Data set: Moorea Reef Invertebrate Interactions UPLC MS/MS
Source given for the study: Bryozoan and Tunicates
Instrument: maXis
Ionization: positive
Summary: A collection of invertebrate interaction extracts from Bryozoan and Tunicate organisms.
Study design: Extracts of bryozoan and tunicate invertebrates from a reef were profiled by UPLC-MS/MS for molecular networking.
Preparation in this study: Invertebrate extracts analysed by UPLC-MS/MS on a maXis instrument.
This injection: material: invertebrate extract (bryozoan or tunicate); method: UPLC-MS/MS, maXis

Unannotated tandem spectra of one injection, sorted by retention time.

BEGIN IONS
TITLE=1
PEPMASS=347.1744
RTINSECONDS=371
101.1347 913
147.0320 771
228.0599 899
240.2821 771
293.8628 856
298.9822 999
300.2871 856
311.1790 785
343.2219 928
347.1715 842
END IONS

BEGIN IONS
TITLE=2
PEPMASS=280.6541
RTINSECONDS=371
102.9267 527
112.9880 490
136.9294 627
146.0978 481
149.0222 999
159.0519 590
216.9851 463
222.9348 572
230.9344 463
252.1502 690
END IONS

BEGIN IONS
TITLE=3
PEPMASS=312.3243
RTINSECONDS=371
139.0309 221
220.1107 224
224.9766 200
240.2575 200
245.0722 180
246.9815 187
276.9043 313
292.2965 211
294.9252 272
312.3216 999
END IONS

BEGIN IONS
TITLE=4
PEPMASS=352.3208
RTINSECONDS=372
106.0844 999
109.0963 411
126.0896 411
132.1164 479
215.8850 495
280.1033 453
312.3346 437
314.2144 596
316.9917 386
338.3421 579
END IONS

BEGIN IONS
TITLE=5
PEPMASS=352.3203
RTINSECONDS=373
100.0694 491
102.0930 683
106.0851 561
149.1353 464
192.9619 648
198.8860 535
254.0899 561
268.8474 543
336.3244 605
338.3455 999
END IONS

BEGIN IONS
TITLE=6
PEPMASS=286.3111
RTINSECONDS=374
104.1074 491
112.9881 217
136.9297 374
154.9416 317
172.9575 235
172.9771 278
210.9670 230
226.9259 282
244.0240 230
286.3102 999
END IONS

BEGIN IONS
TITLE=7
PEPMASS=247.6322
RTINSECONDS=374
105.0686 490
123.0439 345
132.9016 354
136.9313 999
164.9424 572
184.9516 372
190.1239 436
210.9714 354
228.9558 527
237.0956 372
END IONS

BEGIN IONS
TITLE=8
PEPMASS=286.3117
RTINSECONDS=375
102.9266 356
118.9202 956
136.9303 999
139.0287 236
174.8971 291
186.9285 236
215.9957 253
229.0098 244
268.2960 579
286.3074 999
END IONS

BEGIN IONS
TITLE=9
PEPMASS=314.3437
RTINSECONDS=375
94.8914 214
128.1480 196
136.9304 286
146.1481 183
213.1725 203
241.2633 176
258.2785 999
258.8996 186
259.2788 293
277.9135 279
END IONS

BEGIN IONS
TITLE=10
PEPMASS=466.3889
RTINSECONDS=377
184.0923 194
252.1499 194
281.1758 187
357.3512 224
370.8819 194
401.3879 282
419.1787 411
461.1150 194
463.4051 306
466.3829 999
END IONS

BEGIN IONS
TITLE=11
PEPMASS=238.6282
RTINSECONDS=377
110.9781 420
133.9836 407
134.9487 358
135.9245 351
136.9310 999
154.9374 469
174.9455 572
183.1247 400
193.0999 455
236.1469 365
END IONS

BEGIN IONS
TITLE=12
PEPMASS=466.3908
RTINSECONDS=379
127.1436 516
179.0007 538
213.0479 516
226.0968 549
252.1388 978
325.2761 801
325.7771 648
369.1409 593
370.8970 999
421.1883 538
END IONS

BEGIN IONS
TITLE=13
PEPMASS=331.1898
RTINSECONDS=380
184.0726 547
191.0301 500
192.9541 461
219.0615 509
223.0596 500
228.9795 471
268.3025 509
278.9294 519
283.9109 500
312.3308 999
END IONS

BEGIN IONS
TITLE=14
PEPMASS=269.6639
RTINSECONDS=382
56.0757 403
99.0474 427
114.9160 362
136.9302 508
154.9393 999
196.9554 379
212.9724 387
246.9891 749
256.9737 403
263.9423 419
END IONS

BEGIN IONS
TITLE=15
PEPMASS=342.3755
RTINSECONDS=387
184.9594 239
201.9888 263
230.2454 317
259.2804 244
286.3108 322
294.1863 253
302.1402 268
312.3189 253
322.9216 268
342.3721 999
END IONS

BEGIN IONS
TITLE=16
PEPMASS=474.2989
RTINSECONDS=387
104.1050 215
145.9954 236
176.9904 900
195.0104 477
236.1455 340
352.2823 224
365.0015 227
413.2430 218
431.2488 999
432.2506 713
END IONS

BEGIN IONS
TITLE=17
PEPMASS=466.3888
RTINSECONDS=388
146.8533 730
168.0784 999
198.9727 743
219.0610 743
297.8959 947
335.9022 781
336.2449 884
358.3747 743
401.1645 807
464.3077 871
END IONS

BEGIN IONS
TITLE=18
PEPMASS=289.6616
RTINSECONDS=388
104.1077 826
136.9305 999
167.0383 428
178.0888 466
184.0703 759
194.9670 428
210.9652 488
233.1518 436
252.9550 541
258.0392 466
END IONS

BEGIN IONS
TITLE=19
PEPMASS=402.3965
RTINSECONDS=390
192.9590 175
283.2646 267
338.3412 659
340.3562 999
341.1793 163
341.3603 243
342.3636 141
385.3895 150
400.3744 348
402.3929 588
END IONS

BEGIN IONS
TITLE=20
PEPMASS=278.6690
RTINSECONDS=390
64.9842 484
118.9196 632
136.9343 702
149.0236 999
174.9865 624
184.0730 687
192.9649 437
221.1140 679
235.1684 780
254.0644 484
END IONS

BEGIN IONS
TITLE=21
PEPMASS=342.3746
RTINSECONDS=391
105.0685 184
156.1721 293
163.0778 187
168.7884 198
174.1856 194
229.2417 212
286.3186 240
291.9563 187
326.3384 191
342.3729 999
END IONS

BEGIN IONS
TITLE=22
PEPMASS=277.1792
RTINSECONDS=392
121.0259 636
131.0826 522
149.0230 795
154.9387 568
159.0838 696
159.1145 484
179.1017 999
234.9493 636
235.1705 575
262.0874 515
END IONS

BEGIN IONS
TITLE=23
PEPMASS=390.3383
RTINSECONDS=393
102.1030 165
137.0458 168
153.0222 158
161.1027 171
180.0986 175
209.1322 149
255.8747 204
256.2602 999
257.2610 271
368.8846 165
END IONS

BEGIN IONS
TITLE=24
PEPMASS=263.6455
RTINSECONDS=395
102.9233 282
136.9288 999
143.9994 489
154.9411 777
172.9453 293
198.9339 293
211.9780 293
216.9852 320
252.9436 304
259.0696 282
END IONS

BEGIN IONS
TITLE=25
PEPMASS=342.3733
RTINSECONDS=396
121.0197 289
170.1559 217
174.1832 408
203.0452 221
227.1450 259
286.3044 298
319.3796 234
325.3648 255
326.9345 285
342.3731 999
END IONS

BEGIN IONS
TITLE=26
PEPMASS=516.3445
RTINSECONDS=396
104.1078 425
353.3019 143
433.2697 277
457.2688 612
458.2725 272
458.3044 178
459.2867 999
460.2857 211
467.2454 154
473.2708 148
END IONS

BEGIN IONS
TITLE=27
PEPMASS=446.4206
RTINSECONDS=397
172.9480 546
276.6920 446
293.0966 388
310.1417 446
313.2106 568
372.9266 402
382.3812 481
384.3839 999
437.1937 625
446.4197 697
END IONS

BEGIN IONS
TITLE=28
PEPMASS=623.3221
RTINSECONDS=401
104.1085 505
184.0770 505
249.2559 307
283.0141 999
301.1413 471
352.3723 346
443.2559 437
444.2630 312
497.4055 329
623.3177 823
END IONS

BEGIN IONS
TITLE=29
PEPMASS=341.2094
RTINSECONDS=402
143.0795 634
147.1140 682
172.1670 926
174.1844 792
179.1443 634
193.0557 646
202.2181 621
230.2452 999
249.2841 779
271.2234 658
END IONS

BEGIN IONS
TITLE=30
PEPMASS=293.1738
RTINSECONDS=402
74.8896 403
108.0724 421
121.0312 482
136.9315 999
154.9434 464
166.0595 394
176.8993 403
176.9631 447
180.9672 491
196.9277 447
END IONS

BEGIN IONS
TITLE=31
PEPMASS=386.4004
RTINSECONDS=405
109.1004 137
212.2353 312
305.8964 153
308.2910 140
320.9353 153
324.3611 796
325.3247 140
325.3607 225
384.3856 169
386.3987 999
END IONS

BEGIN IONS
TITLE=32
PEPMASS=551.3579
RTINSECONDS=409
120.9656 70
194.9988 105
207.9998 103
263.1122 57
282.0291 57
341.3052 105
443.2492 95
462.2616 82
463.2615 86
551.3527 999
END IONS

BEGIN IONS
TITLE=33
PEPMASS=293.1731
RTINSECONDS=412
102.9248 179
118.9203 498
122.9094 175
136.9335 999
165.0192 232
175.9590 277
182.9339 236
193.1223 192
241.0073 179
273.1729 224
END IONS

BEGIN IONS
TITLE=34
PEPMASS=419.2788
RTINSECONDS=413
158.9943 261
219.0174 314
281.7134 282
284.2913 659
287.1306 272
293.1338 267
321.2055 256
337.2093 256
337.8817 298
419.2781 999
END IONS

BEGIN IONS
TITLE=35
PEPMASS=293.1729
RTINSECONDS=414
113.0072 494
118.9246 526
139.0285 494
143.0844 547
154.9401 999
172.8620 494
172.9562 494
176.9814 463
185.0788 547
234.9452 473
END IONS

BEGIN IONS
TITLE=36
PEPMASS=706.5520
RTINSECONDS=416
124.9996 159
143.1080 107
184.0722 999
186.7736 118
210.1112 120
214.7990 112
437.2163 125
476.2195 114
523.4573 110
562.2009 107
END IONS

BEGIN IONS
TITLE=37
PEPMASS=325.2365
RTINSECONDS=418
95.0232 323
120.0267 331
136.9303 316
164.0494 453
186.2188 999
192.0702 352
201.1248 316
210.9706 359
237.1503 352
259.1331 410
END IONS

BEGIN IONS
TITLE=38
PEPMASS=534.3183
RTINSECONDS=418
104.1067 382
256.2610 683
257.2587 353
367.3227 330
429.2662 396
445.2676 349
447.2842 957
448.2896 405
473.2989 999
474.2957 509
END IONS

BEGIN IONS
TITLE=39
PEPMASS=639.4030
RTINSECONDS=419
184.0728 311
203.0618 235
221.1120 275
264.9950 298
283.0143 786
418.8076 284
452.2869 249
486.2899 244
636.3698 275
639.3987 999
END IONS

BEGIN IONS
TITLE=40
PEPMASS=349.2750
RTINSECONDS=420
95.9680 346
104.1167 346
109.0278 377
123.0802 748
133.0966 352
137.0726 333
157.0989 333
179.1418 999
180.1442 811
293.2114 528
END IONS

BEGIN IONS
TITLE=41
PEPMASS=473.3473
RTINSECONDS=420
140.1141 116
175.1604 126
176.1648 140
263.1351 131
295.1873 133
410.8317 121
415.3147 140
421.3068 143
454.2987 140
473.3417 999
END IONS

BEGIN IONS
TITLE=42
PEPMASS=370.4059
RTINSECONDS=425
107.0679 609
125.0043 658
148.1097 670
174.1957 779
192.9592 755
230.2475 999
269.2717 621
273.0710 621
323.0975 658
335.0105 621
END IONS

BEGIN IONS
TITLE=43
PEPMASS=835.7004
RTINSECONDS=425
130.0782 136
131.0759 152
184.0711 999
185.0770 315
185.1330 173
244.9821 176
336.1290 167
461.2865 139
700.9918 173
809.2836 145
END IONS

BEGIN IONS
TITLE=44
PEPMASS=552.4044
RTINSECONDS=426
104.1077 519
184.0722 999
185.1301 312
228.1560 363
256.2608 815
332.2021 357
509.0910 424
510.0958 497
511.0825 491
550.4476 312
END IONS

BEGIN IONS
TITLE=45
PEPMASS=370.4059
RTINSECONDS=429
176.9444 164
184.2004 178
215.0674 178
228.2517 167
258.2762 178
291.0839 178
317.2112 164
342.1840 160
354.3916 178
370.4006 999
END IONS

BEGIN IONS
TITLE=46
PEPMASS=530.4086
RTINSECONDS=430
104.1053 82
228.2310 999
229.2355 93
256.2652 78
272.2594 72
342.1799 75
473.2960 92
474.3062 80
491.2673 104
530.4046 705
END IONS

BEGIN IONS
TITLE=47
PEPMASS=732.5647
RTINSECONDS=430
167.1053 92
184.0714 999
438.2858 101
458.9735 88
593.7137 97
639.2580 92
728.6364 87
729.4903 103
729.5516 97
730.5283 117
END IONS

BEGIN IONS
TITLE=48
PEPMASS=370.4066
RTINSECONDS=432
100.9906 149
103.0881 184
145.1016 137
202.2039 131
205.0306 137
230.2423 178
272.0756 151
290.8460 154
327.1819 160
370.4018 999
END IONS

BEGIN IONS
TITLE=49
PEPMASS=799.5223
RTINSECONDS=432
156.1255 138
161.1279 120
184.0720 999
435.2513 141
442.3298 131
730.5380 125
742.5521 184
796.5488 177
797.6382 172
799.5168 154
END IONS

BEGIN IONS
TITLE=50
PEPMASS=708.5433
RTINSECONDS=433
56.8957 71
97.0680 88
158.9615 74
162.0736 130
169.0211 78
184.0729 999
185.0705 108
186.0794 72
403.2752 90
708.5336 276
END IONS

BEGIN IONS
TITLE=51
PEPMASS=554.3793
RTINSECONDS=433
256.2668 324
284.2945 370
342.1931 281
402.7681 999
403.2728 413
430.4513 319
439.7236 244
545.5236 239
551.2582 408
552.3871 600
END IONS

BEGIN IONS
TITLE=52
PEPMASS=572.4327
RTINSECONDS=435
144.0853 376
184.0762 392
252.1501 416
256.2640 999
258.2634 416
270.2711 376
330.1715 591
340.2620 400
378.2686 408
567.2018 376
END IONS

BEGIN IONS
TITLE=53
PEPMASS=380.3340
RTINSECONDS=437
50.0274 228
87.9683 245
91.0562 245
121.1043 232
158.1026 236
172.1088 476
177.1481 245
211.1448 245
309.0564 249
380.3357 999
END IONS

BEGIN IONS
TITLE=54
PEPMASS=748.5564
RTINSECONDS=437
168.0825 372
184.0722 999
185.0771 372
186.0758 353
361.2718 338
545.1337 264
563.5364 696
564.5397 338
565.5452 309
714.5373 269
END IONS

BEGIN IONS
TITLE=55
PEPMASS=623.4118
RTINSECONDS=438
259.1901 259
261.1951 158
364.2677 221
366.9049 156
427.1320 156
507.1321 183
545.2189 164
546.2260 221
605.2395 352
623.4041 999
END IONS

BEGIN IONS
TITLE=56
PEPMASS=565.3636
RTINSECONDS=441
165.0856 145
173.1316 162
184.0827 145
340.1742 179
341.1820 145
348.1812 150
548.3569 196
562.4837 219
563.2279 159
565.3576 999
END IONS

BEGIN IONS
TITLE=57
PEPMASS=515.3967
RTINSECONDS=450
231.1398 676
348.1980 566
348.7049 479
350.2569 999
350.7538 849
351.2619 421
359.2681 329
407.7652 329
453.2349 329
464.3475 421
END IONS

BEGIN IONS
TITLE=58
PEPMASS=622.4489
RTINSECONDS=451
123.0461 150
149.1264 176
155.0089 179
167.1432 228
259.1890 999
260.1919 529
292.2556 134
364.2631 179
365.2595 169
411.7188 148
END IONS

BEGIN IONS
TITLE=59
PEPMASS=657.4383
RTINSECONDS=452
184.0731 205
267.1209 999
268.1236 410
323.1811 804
353.2466 195
415.1700 390
433.1850 403
471.2409 426
527.2921 394
653.4418 221
END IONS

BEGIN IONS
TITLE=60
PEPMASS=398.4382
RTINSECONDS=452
121.1035 111
163.0164 115
169.1040 107
203.1441 123
212.2473 123
230.2472 284
233.1431 113
269.2976 119
339.2165 153
398.4353 999
END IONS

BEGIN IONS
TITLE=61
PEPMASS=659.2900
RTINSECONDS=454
147.0780 248
267.1233 682
268.1237 522
323.1844 999
324.1895 458
353.2697 385
415.1736 317
433.1818 290
471.2348 248
659.2909 694
END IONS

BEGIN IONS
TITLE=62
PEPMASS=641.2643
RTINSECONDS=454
109.1035 563
552.2598 672
553.2300 808
554.2570 999
580.2657 690
581.2397 708
582.2382 590
609.2214 581
638.2911 590
639.3987 608
END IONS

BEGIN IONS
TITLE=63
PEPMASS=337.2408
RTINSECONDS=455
104.1046 343
126.0338 355
157.0726 366
190.0857 366
207.1354 361
236.1169 378
278.1396 431
313.2011 585
331.2162 999
335.2000 343
END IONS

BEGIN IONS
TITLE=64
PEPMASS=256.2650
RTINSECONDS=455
93.0676 402
102.0925 927
114.0924 700
130.1236 474
131.1124 608
149.9502 587
159.1574 422
235.9481 669
252.9532 700
256.2645 999
END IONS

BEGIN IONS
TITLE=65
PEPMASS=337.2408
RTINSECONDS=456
127.0563 410
135.0783 397
149.0528 443
224.1293 596
243.1271 410
295.1915 781
296.1984 463
313.2059 668
331.1519 377
331.2132 999
END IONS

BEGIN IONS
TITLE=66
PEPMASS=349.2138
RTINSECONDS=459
103.0297 417
123.1211 356
131.0024 643
145.1020 363
149.0120 999
169.9793 376
219.1743 390
219.9248 370
295.2020 616
313.2024 547
END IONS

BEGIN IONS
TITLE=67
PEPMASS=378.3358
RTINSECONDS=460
121.0640 372
145.0992 589
149.0089 449
155.0101 565
159.1370 465
223.1425 465
226.0906 395
240.2634 480
311.1911 999
331.1586 457
END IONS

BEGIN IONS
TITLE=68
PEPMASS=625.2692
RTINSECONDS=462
135.1153 308
288.9201 443
343.1944 529
364.2234 297
521.2427 313
538.2568 626
565.2399 783
566.2474 999
592.2651 400
623.4073 378
END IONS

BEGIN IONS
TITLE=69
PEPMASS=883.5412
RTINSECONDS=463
251.1213 160
349.2186 176
480.1771 154
553.2544 999
553.3648 135
554.2559 339
554.2938 220
555.2606 198
627.5367 146
827.6440 140
END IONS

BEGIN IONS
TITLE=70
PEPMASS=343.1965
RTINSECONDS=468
116.1346 302
128.0401 321
162.9460 302
165.0228 512
215.1725 321
231.0736 364
248.1489 351
271.0664 407
282.9398 333
343.1922 999
END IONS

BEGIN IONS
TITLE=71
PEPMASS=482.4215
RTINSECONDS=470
121.1016 270
149.1353 251
175.1511 256
201.1985 420
233.1523 290
303.2205 256
306.3734 246
321.3123 328
355.2159 275
482.4167 999
END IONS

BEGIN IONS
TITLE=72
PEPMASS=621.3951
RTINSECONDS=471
257.1730 785
258.1815 243
279.2661 243
423.2211 265
430.3280 232
467.2844 251
538.2487 273
581.2745 221
619.3723 265
621.3939 999
END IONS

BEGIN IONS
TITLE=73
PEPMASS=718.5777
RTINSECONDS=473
83.0110 79
184.0729 999
185.0786 109
186.0867 76
339.2887 167
340.2863 90
378.2672 95
503.3278 73
681.3969 159
718.5720 98
END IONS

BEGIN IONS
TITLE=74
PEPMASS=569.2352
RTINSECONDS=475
104.1065 404
109.1025 210
119.0961 218
226.9500 194
229.1606 237
303.1719 190
402.7661 206
409.1965 183
430.3154 369
569.2301 999
END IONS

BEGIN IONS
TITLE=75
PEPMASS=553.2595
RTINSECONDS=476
133.1034 83
184.0708 132
256.2605 590
285.0143 77
360.1584 79
364.2769 77
419.1773 177
447.1621 80
551.2946 97
553.2531 999
END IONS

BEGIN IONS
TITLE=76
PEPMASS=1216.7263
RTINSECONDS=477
104.1065 98
580.4162 999
581.4207 392
581.4949 94
582.4160 228
582.4803 120
610.2686 64
691.3091 180
692.3189 75
789.5409 70
END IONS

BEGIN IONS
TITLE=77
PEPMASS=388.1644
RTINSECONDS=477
98.0680 619
110.9886 619
147.1139 928
185.0732 666
251.0442 738
298.2191 833
299.2745 999
310.2077 725
361.0006 690
386.4017 654
END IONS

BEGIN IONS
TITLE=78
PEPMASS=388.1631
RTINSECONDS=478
155.0200 576
162.9406 599
184.0714 999
250.2396 552
262.1774 611
308.1651 588
312.1970 576
319.1905 646
373.1720 588
386.3963 905
END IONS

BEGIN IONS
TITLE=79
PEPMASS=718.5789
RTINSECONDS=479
158.9640 92
168.0760 85
184.0728 999
339.2878 117
403.2990 86
429.0657 102
464.3538 83
535.5114 166
536.5347 83
659.2868 192
END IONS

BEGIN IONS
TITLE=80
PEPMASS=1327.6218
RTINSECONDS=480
204.0860 170
554.2684 170
581.5731 230
634.9353 178
691.0681 163
691.3088 999
692.3154 285
696.4431 166
774.5154 174
1310.2432 198
END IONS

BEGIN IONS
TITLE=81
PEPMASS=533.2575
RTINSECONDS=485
104.1073 144
184.0733 157
222.8484 135
341.1753 252
404.2702 155
464.3480 307
465.3459 192
515.2419 649
516.2444 673
533.2530 999
END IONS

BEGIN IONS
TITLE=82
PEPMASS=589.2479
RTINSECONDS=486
295.1960 173
313.2011 173
331.2136 296
343.1919 158
409.2601 108
430.3147 110
529.2261 167
530.3432 129
533.2545 195
589.2437 999
END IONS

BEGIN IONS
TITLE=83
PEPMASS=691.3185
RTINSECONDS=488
184.0713 263
259.1394 88
284.2924 85
325.2682 89
362.0703 64
402.3405 62
431.8135 64
447.3423 64
565.1185 76
691.3114 999
END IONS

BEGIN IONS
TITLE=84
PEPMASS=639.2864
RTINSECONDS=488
135.1140 273
185.0730 296
301.2083 324
496.8372 333
552.2686 647
581.2371 402
607.2504 342
625.2184 375
637.4042 643
639.2776 999
END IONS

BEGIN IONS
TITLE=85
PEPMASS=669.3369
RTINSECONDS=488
184.0708 441
245.0884 260
303.0536 206
313.1125 313
366.2530 213
369.1840 576
414.7546 224
557.2055 228
613.2638 999
669.3320 377
END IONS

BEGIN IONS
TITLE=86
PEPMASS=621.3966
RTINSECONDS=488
193.0886 126
529.3241 138
547.2569 131
566.3769 124
589.2868 126
591.2532 250
592.2596 220
619.3701 201
619.4033 180
621.3876 999
END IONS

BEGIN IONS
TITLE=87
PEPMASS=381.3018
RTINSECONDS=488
58.0407 298
98.9846 292
157.1001 664
160.1219 260
197.1322 287
256.1799 303
267.2057 292
295.1863 335
313.2024 999
363.3052 271
END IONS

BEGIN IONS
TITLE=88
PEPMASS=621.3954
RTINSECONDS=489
210.0993 163
328.2075 183
468.2915 169
529.3278 175
531.2374 177
545.2541 166
591.2545 220
619.3775 191
619.5571 169
621.3887 999
END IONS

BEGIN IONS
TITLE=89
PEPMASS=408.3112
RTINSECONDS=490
110.0476 401
136.0753 999
164.1077 641
173.0971 826
175.1096 524
191.1061 604
207.1504 456
213.1284 456
250.1771 759
339.2183 438
END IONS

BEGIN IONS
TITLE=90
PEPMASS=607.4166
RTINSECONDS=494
263.1796 104
263.8092 104
284.2956 173
305.2387 107
336.2228 124
430.3031 169
430.8106 102
585.0165 98
605.4178 124
607.4090 999
END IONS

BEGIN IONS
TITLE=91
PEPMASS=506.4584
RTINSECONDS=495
112.0322 117
200.2003 732
201.2081 211
228.2294 999
229.2339 525
245.0903 122
256.2608 224
323.2167 145
504.4263 120
506.4555 327
END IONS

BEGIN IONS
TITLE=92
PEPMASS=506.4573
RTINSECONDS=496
109.1023 60
200.2010 630
201.2004 137
204.8824 54
228.2296 999
229.2351 194
257.2602 53
377.2592 54
503.3892 53
506.4543 411
END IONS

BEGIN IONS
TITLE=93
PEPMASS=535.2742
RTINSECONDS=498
182.1086 63
221.1798 62
357.3025 63
399.6881 72
438.2872 64
507.2670 159
508.2710 96
515.2560 76
533.2532 178
535.2701 999
END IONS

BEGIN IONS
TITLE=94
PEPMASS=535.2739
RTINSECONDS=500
153.0933 347
237.1717 439
261.1540 376
383.7458 354
392.1763 354
413.8112 340
419.2100 369
533.2542 496
533.3757 453
535.2688 999
END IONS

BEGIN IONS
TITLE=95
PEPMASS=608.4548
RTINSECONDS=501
217.1900 71
230.9342 101
283.2630 135
285.3029 137
296.2643 71
310.2425 83
311.1891 85
415.2776 76
429.8199 80
608.4461 999
END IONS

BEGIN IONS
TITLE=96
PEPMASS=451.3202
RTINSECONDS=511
70.9060 489
107.0882 562
156.0359 552
230.2428 884
231.2575 510
258.2804 999
259.2804 562
296.1888 552
420.3226 500
429.3085 677
END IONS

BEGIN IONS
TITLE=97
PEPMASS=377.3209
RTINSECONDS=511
148.1360 317
155.0090 300
157.1011 999
159.1153 517
171.1205 670
173.1312 300
198.1403 347
211.1560 323
238.1652 311
377.3209 329
END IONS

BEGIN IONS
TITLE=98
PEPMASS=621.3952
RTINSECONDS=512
109.1065 132
184.0921 137
221.0881 129
265.1711 137
423.8003 125
527.3054 129
545.2496 158
606.2719 149
619.3785 338
621.3918 999
END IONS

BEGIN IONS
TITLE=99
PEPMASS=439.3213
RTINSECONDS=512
107.0882 888
121.1055 745
124.9417 824
184.0759 999
185.0811 983
266.2836 730
271.2427 682
285.1147 856
341.2307 714
437.2395 824
END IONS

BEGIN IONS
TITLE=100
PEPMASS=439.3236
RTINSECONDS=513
134.0321 929
176.9946 841
210.9685 999
254.2802 841
270.2679 824
282.2710 859
343.3546 946
348.2181 946
368.1932 806
400.2734 859
END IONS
